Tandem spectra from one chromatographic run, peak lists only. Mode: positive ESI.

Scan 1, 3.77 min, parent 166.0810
{"m_z": [156.9576, 136.0767, 131.0503, 125.9832, 123.1036, 123.0891, 121.0828, 120.9764, 120.0781, 103.0549, 102.9730, 100.9594, 99.9444, 98.9757, 96.9979, 93.0689, 84.9595, 82.9404],
 "int": [5.5, 5.3, 4.4, 6.0, 4.3, 4.8, 6.8, 5.6, 18.7, 12.2, 4.1, 4.5, 4.9, 5.3, 4.1, 10.4, 100.0, 6.1]}

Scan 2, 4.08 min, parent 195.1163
{"m_z": [174.9740, 160.9363, 154.0753, 148.1135, 138.9574, 136.9573, 135.0423, 134.0681, 122.9682, 108.0859, 107.0969, 107.0493, 100.0225, 79.0516, 76.9294],
 "int": [12.5, 9.3, 8.1, 11.0, 8.5, 6.6, 100.0, 7.4, 10.4, 11.0, 3.8, 53.4, 7.2, 6.8, 7.8]}

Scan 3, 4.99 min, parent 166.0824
{"m_z": [124.1091, 124.0885, 120.0796, 119.0726, 112.9060, 109.0438, 103.0557, 102.9699, 96.0687, 93.0686, 90.9789, 86.9533, 86.9399, 85.1159, 84.9593, 83.0576, 77.0395],
 "int": [6.9, 15.3, 27.0, 4.3, 5.1, 7.7, 15.3, 5.5, 5.5, 5.1, 6.0, 6.0, 6.3, 4.9, 100.0, 5.8, 6.1]}

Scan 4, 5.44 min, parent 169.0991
{"m_z": [121.0752, 120.9809, 116.9396, 113.9829, 105.0673, 98.9737, 98.0598, 96.0820, 93.0687, 84.9592, 80.9898],
 "int": [11.5, 7.1, 11.5, 8.0, 6.8, 6.8, 6.9, 8.5, 5.2, 100.0, 5.9]}

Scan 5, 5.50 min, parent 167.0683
{"m_z": [151.0265, 150.1364, 131.0085, 124.0859, 123.0911, 120.0820, 104.0605, 102.9699, 96.0789, 85.9612, 84.9589, 82.9803, 81.0573, 78.0426],
 "int": [6.6, 6.5, 8.4, 6.5, 11.5, 16.0, 19.7, 7.3, 8.1, 9.4, 100.0, 7.1, 4.8, 5.3]}

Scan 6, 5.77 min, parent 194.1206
{"m_z": [167.0750, 150.0936, 138.0202, 135.0442, 108.0514, 107.0485, 105.0699, 98.0671, 85.9448, 84.9580],
 "int": [5.8, 9.0, 6.5, 100.0, 5.6, 45.2, 6.2, 9.2, 4.2, 13.0]}

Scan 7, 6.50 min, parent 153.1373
{"m_z": [153.1383, 151.1044, 125.1608, 125.1036, 110.0345, 96.0647, 82.0645],
 "int": [100.0, 5.9, 3.6, 6.0, 7.4, 6.4, 7.9]}

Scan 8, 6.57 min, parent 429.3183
{"m_z": [429.3203, 427.4395, 427.3062, 427.2418, 427.2103, 351.0276, 291.2686, 230.9783, 226.9506, 185.1473, 184.8946, 158.9625, 90.9784],
 "int": [100.0, 2.8, 2.7, 2.2, 2.3, 2.9, 2.6, 2.8, 5.0, 5.3, 5.0, 12.9, 21.0]}

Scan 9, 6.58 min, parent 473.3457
{"m_z": [473.3421, 470.2273, 417.2093, 337.1126, 319.2151, 226.8775, 225.1117, 202.8998, 200.9552, 200.9048, 135.0008, 132.9861, 132.9649, 90.9797, 83.0858, 80.9486],
 "int": [100.0, 7.2, 4.7, 3.4, 3.6, 3.8, 3.8, 4.1, 10.2, 5.1, 7.4, 4.4, 3.9, 5.2, 5.6, 5.0]}

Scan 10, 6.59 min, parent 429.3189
{"m_z": [429.3189, 346.7780, 324.3359, 299.1245, 247.0897, 226.9502, 207.2119, 185.8927, 184.8926, 174.1248, 158.9629, 128.9522, 90.9761],
 "int": [100.0, 2.5, 4.5, 2.8, 3.6, 6.6, 3.9, 4.1, 4.8, 6.7, 35.6, 4.2, 30.5]}

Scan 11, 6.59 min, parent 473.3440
{"m_z": [473.3464, 471.4427, 471.3576, 471.3284, 465.1343, 417.2175, 304.1260, 201.9567, 200.9563, 184.8850, 151.0765, 149.0973, 135.0038, 87.0425],
 "int": [100.0, 5.3, 5.1, 4.2, 3.7, 5.6, 5.6, 4.2, 31.1, 5.8, 7.0, 6.5, 7.1, 8.7]}

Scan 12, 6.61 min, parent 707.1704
{"m_z": [707.1711, 668.9682, 624.1992, 509.2561, 472.2656, 468.9475, 439.9900, 437.2009, 404.9139, 374.8993, 362.8795, 339.9583, 317.1895, 302.8552, 286.9928, 273.1725, 254.9004, 252.8779, 242.9450, 227.9576, 226.9543, 220.2214, 218.9734, 213.9760, 200.9493, 173.0985, 131.0687, 90.9778],
 "int": [100.0, 6.3, 5.6, 8.4, 9.2, 6.1, 5.9, 6.1, 6.1, 5.6, 5.4, 9.6, 7.5, 10.5, 7.1, 5.2, 7.7, 7.1, 8.2, 8.0, 20.9, 10.5, 7.8, 7.5, 14.3, 6.1, 9.1, 7.3]}

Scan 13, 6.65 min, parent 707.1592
{"m_z": [707.1666, 640.7949, 582.8824, 565.6525, 549.4487, 544.0794, 514.8705, 479.3224, 474.8456, 439.1981, 438.8697, 438.2065, 422.8001, 401.9100, 378.9403, 367.9698, 336.9375, 314.1885, 295.1964, 286.9262, 265.1858, 252.8756, 226.9483, 222.9443, 218.9144, 208.9785, 158.9658, 147.0408],
 "int": [100.0, 5.1, 5.2, 5.9, 5.1, 6.0, 5.1, 6.3, 6.0, 5.1, 5.4, 5.4, 6.0, 7.6, 6.7, 5.4, 10.6, 5.9, 7.8, 6.7, 6.0, 14.8, 15.2, 6.2, 5.2, 8.4, 5.7, 5.9]}

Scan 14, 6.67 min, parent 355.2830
{"m_z": [355.2816, 353.2521, 333.2807, 327.1446, 313.2069, 294.8515, 280.2488, 257.1945, 255.1727, 250.0561, 230.1383, 190.0959, 151.0744, 149.0638, 137.0911, 135.0456, 133.0681, 97.0691, 96.9948, 80.9451, 78.9837],
 "int": [100.0, 4.7, 7.4, 8.5, 10.2, 4.9, 4.7, 6.4, 7.7, 7.0, 11.3, 8.3, 8.7, 7.4, 9.1, 7.2, 7.2, 11.5, 6.6, 7.0, 9.6]}

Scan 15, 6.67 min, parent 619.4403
{"m_z": [619.4371, 559.0150, 558.0186, 540.0059, 478.9928, 477.9912, 475.9919, 455.9846, 416.9625, 415.9677, 413.9774, 398.9655, 395.9647, 393.9747, 373.9634, 351.9605, 333.9492, 331.9535, 309.9482, 308.9387, 287.9469, 271.9321, 269.9299, 267.9377, 248.9786, 212.9282, 186.9608, 167.9990],
 "int": [41.6, 5.7, 16.9, 100.0, 8.5, 39.8, 18.8, 17.0, 5.8, 18.8, 20.8, 5.5, 5.4, 24.5, 6.1, 14.9, 11.2, 5.7, 6.3, 5.4, 9.7, 5.2, 5.3, 7.0, 7.5, 5.6, 5.3, 6.4]}

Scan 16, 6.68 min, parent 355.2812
{"m_z": [355.2810, 353.2671, 335.1221, 331.1645, 278.0935, 243.1417, 227.1820, 216.9207, 184.8887, 151.0815, 149.0560, 147.0842, 145.0682, 144.9843, 123.0419, 121.0990, 119.0529, 115.0585, 111.0638, 107.0289, 101.0406, 96.9931, 89.0223, 82.9460, 81.0721, 80.9463, 78.9836, 77.0042],
 "int": [100.0, 6.7, 3.9, 3.1, 4.0, 3.8, 3.3, 4.2, 6.3, 3.8, 4.2, 3.2, 4.4, 4.2, 3.3, 3.3, 3.8, 3.3, 4.2, 3.3, 5.6, 8.0, 4.0, 3.8, 3.9, 2.9, 9.0, 12.6]}

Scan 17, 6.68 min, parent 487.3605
{"m_z": [487.3603, 485.4611, 485.3373, 484.4689, 484.2989, 443.2244, 312.3135, 311.2955, 303.1901, 284.2701, 283.2614, 257.2661, 256.2576, 255.2336, 246.2387, 235.0948, 229.2358, 228.2374, 226.9518, 200.9512, 200.2014, 135.1178, 128.9524, 115.0751, 102.0957, 91.9828, 90.9752, 80.9482],
 "int": [100.0, 6.3, 1.8, 3.5, 3.0, 3.3, 2.7, 2.1, 1.9, 3.2, 10.8, 2.3, 3.8, 2.2, 2.2, 2.3, 2.3, 4.3, 3.6, 3.4, 2.2, 2.7, 4.2, 2.5, 2.9, 2.4, 3.5, 1.9]}

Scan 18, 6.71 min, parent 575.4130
{"m_z": [575.4119, 573.3890, 522.9578, 511.2938, 498.2958, 487.3197, 437.1880, 384.7664, 359.8486, 346.8002, 298.2502, 277.0801, 236.9163, 200.9556, 184.8833, 174.9492, 159.0378, 128.9497, 90.9803, 80.9477],
 "int": [100.0, 1.4, 2.8, 1.2, 2.2, 1.9, 2.1, 1.2, 1.8, 2.7, 1.4, 1.5, 1.9, 1.8, 4.9, 2.0, 3.2, 1.7, 3.5, 1.2]}

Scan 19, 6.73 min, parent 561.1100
{"m_z": [561.1041, 559.3765, 480.2012, 452.8414, 405.2235, 381.2029, 375.1583, 366.2073, 361.1282, 354.9772, 343.2336, 296.9098, 264.8745, 244.1760, 233.0788, 232.9124, 224.8766, 214.9845, 186.1609, 184.8899, 158.9610, 140.0627],
 "int": [100.0, 19.7, 24.9, 13.5, 16.6, 16.6, 15.0, 18.1, 18.1, 17.1, 18.1, 16.6, 24.4, 22.3, 18.7, 26.4, 13.0, 20.7, 17.1, 16.6, 17.1, 11.9]}

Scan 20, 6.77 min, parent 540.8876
{"m_z": [500.2003, 448.9840, 336.9236, 312.3098, 311.2936, 294.8580, 284.2883, 283.2622, 264.9293, 257.2739, 256.2611, 252.8728, 250.8799, 226.9458, 226.8747, 207.0311, 202.8969, 202.8642, 200.9511, 184.8866, 160.9660, 158.9666, 135.0040, 128.9528, 106.0835, 97.0955, 90.9792, 84.0445],
 "int": [9.5, 8.7, 8.2, 5.8, 15.4, 6.1, 6.6, 4.7, 5.3, 9.1, 14.5, 5.9, 4.7, 9.6, 5.7, 5.3, 4.9, 5.1, 100.0, 14.6, 5.3, 6.7, 5.5, 8.7, 6.1, 5.1, 5.3, 7.0]}

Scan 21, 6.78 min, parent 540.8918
{"m_z": [539.2014, 537.6186, 520.5015, 505.2636, 404.1986, 362.8455, 356.0791, 344.0168, 343.2227, 336.9174, 311.2905, 302.9416, 298.8232, 284.3029, 284.2596, 283.2662, 274.2783, 256.2629, 227.2005, 226.9503, 200.9521, 187.8886, 184.8922, 158.9628, 128.9545, 93.0721, 91.0560, 80.9469],
 "int": [4.7, 4.7, 4.7, 7.2, 6.6, 4.9, 4.5, 5.3, 7.4, 4.4, 29.5, 6.0, 5.2, 10.9, 4.4, 6.5, 6.0, 17.8, 6.2, 8.0, 100.0, 5.2, 4.5, 6.0, 6.5, 6.3, 6.7, 6.3]}

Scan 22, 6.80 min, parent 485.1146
{"m_z": [485.1125, 483.2784, 453.3318, 441.3286, 343.2412, 311.1520, 301.0193, 290.0932, 285.2965, 285.2232, 284.8144, 284.2656, 283.2701, 282.8185, 256.2640, 255.2330, 238.9371, 219.0706, 201.2070, 193.9866, 135.0807],
 "int": [100.0, 7.5, 7.5, 7.7, 4.8, 7.2, 5.1, 6.3, 5.3, 8.9, 13.5, 12.1, 8.2, 17.4, 9.4, 8.2, 8.2, 8.0, 8.2, 5.3, 7.7]}

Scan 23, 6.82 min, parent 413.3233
{"m_z": [413.3237, 411.2799, 411.2092, 367.1703, 311.2932, 233.2240, 210.0496, 201.0901, 189.0187, 184.8918, 135.0838, 123.0416, 119.0868, 101.0574],
 "int": [100.0, 6.1, 10.0, 4.6, 9.2, 11.1, 9.8, 7.3, 4.4, 15.5, 9.2, 7.1, 5.7, 5.6]}

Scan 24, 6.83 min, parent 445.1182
{"m_z": [443.3336, 442.3880, 422.0785, 377.2590, 359.0355, 343.0145, 339.0500, 338.3383, 313.0447, 311.0132, 302.8666, 301.1370, 267.0936, 264.3168, 242.8248, 184.8887, 181.0828, 170.9625, 167.0671, 161.1285, 153.0512, 149.0394, 147.0495, 126.0541, 117.0919, 91.0534, 83.0612],
 "int": [100.0, 3.2, 3.9, 6.7, 16.9, 5.1, 4.7, 3.1, 7.7, 6.0, 6.3, 6.8, 4.0, 3.2, 5.5, 4.0, 6.7, 4.2, 6.2, 8.5, 5.4, 8.6, 5.8, 6.4, 4.4, 3.1, 6.2]}

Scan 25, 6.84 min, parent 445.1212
{"m_z": [443.3346, 429.2284, 423.2243, 399.2325, 356.1783, 341.1225, 311.1409, 266.1132, 247.0892, 232.9196, 225.0364, 224.0809, 223.0708, 200.0735, 193.0857, 184.8872, 171.0001, 158.9645, 149.0424, 147.0658],
 "int": [100.0, 4.3, 3.1, 3.7, 3.4, 6.6, 5.9, 3.2, 4.9, 3.3, 3.7, 5.1, 5.3, 3.6, 6.0, 14.0, 4.9, 3.2, 11.3, 9.1]}

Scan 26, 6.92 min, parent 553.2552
{"m_z": [553.2589, 551.6370, 551.3595, 550.6282, 550.5352, 550.4969, 510.2882, 486.3275, 433.2397, 420.1787, 419.1618, 418.3461, 410.2533, 354.0635, 353.2766, 339.0415, 309.2684, 298.3519, 284.8065, 283.2569, 281.0713, 280.2658, 249.1095, 226.9524, 200.9548, 151.1152, 128.9529, 80.9485],
 "int": [100.0, 38.6, 7.1, 68.4, 4.8, 4.3, 5.2, 6.6, 4.7, 5.5, 4.4, 3.9, 4.2, 4.7, 4.4, 5.8, 4.2, 6.1, 4.9, 6.5, 5.7, 5.4, 5.8, 3.9, 4.7, 5.0, 6.8, 6.1]}

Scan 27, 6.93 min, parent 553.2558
{"m_z": [553.2562, 551.6251, 551.5496, 551.4177, 551.3629, 550.6265, 550.3198, 546.6518, 511.3000, 485.1325, 420.1907, 419.1846, 385.1747, 346.7833, 299.0567, 226.9461, 223.0620, 212.2367, 184.8872, 176.9728, 158.9621, 148.9487, 81.0679],
 "int": [100.0, 22.6, 3.2, 5.6, 11.1, 76.8, 3.7, 3.7, 2.9, 3.2, 8.3, 13.8, 4.6, 4.0, 3.2, 2.9, 2.9, 3.1, 6.8, 4.1, 4.1, 4.5, 6.0]}

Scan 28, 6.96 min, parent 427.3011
{"m_z": [427.3026, 425.2839, 392.3518, 370.0562, 367.9821, 357.1472, 343.1225, 315.1448, 315.1150, 303.1227, 302.1354, 237.1108, 226.9498, 193.0770, 189.0127, 184.8916, 167.1013, 158.9641, 155.0638, 153.0047, 135.0311, 127.1113, 90.9764],
 "int": [100.0, 29.7, 3.7, 5.7, 5.5, 5.7, 3.9, 4.9, 19.7, 3.4, 4.5, 7.6, 24.5, 4.6, 5.1, 7.6, 5.7, 38.7, 4.3, 9.6, 5.1, 4.6, 73.4]}

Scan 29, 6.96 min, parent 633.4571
{"m_z": [631.4614, 597.3755, 588.9368, 573.5379, 530.1713, 454.4113, 437.0237, 430.8378, 421.2416, 404.9138, 365.0555, 362.9275, 362.8533, 348.2120, 338.9386, 319.2285, 301.2117, 294.8644, 292.8716, 245.1250, 226.9506, 226.8755, 207.0329, 200.9463, 158.9637, 132.9851, 115.0740, 90.9743],
 "int": [9.4, 8.5, 6.6, 7.1, 6.1, 6.4, 6.7, 8.6, 6.7, 5.8, 6.0, 9.9, 11.4, 7.8, 9.1, 12.2, 5.5, 27.6, 8.6, 6.7, 100.0, 19.1, 7.1, 14.0, 52.3, 6.3, 5.8, 27.9]}

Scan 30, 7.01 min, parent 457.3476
{"m_z": [457.3485, 455.2709, 415.1828, 401.1754, 400.9715, 393.2040, 376.9907, 367.9314, 326.9007, 325.2604, 321.2452, 292.1289, 259.0710, 252.8772, 202.8990, 184.8896, 177.1640, 161.1289, 120.0011, 98.0085, 83.0600],
 "int": [100.0, 4.6, 5.3, 4.3, 6.4, 3.7, 6.2, 7.1, 3.1, 4.3, 5.2, 5.6, 6.2, 9.0, 3.1, 41.9, 6.1, 5.2, 6.8, 7.8, 7.0]}

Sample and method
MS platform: maXis
Run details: method: polar C18 reverse phase, positive ESI, maXis Q-ToF; run type: blank
Data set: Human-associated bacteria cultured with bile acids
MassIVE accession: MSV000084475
